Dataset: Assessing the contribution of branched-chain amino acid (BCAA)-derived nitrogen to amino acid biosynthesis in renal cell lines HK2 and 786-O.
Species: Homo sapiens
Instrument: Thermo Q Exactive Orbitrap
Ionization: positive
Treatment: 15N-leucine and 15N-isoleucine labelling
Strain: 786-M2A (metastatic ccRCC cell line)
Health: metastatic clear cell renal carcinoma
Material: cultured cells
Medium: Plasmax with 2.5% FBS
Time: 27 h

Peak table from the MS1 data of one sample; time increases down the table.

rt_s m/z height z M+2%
699 187.079 9.1e4 - -
700 184.003 1.3e5 - -
700 262.150 1.1e5 - -
700 112.112 9.0e4 - -
702 158.153 5.4e5 - -
702 168.122 9.2e4 - -
703 88.075 6.8e5 - -
703 306.180 1.2e5 - -
703 212.108 1.1e5 - -
703 496.419 9.8e4 - -
703 92.070 9.5e4 - -
703 221.138 8.7e4 - -
703 347.166 8.4e4 - -
704 696.013 8.6e4 - -
704 143.039 8.5e4 - -
704 191.127 8.3e4 - -
706 137.983 1.6e5 - -
706 184.096 1.5e5 - -
706 143.081 9.4e4 - -
706 225.122 8.8e4 - -
707 324.058 5.2e5 - -
707 615.152 3.4e5 1 -
707 274.091 2.1e5 - -
707 292.102 1.9e5 - -
707 188.211 1.3e5 - -
707 116.107 1.2e5 - -
708 408.367 1.4e5 - -
709 202.921 4.2e5 - -
709 274.909 1.7e5 - -
709 162.928 1.1e5 - -
709 104.101 9.2e4 - -
709 212.032 8.8e4 - -
711 98.984 7.1e5 - -
711 86.096 3.5e5 - -
711 168.945 1.7e5 - -
711 308.885 1.3e5 - -
711 310.206 1.1e5 - -
711 88.050 1.0e5 - -
711 318.899 9.5e4 - -
711 104.077 8.9e4 - -
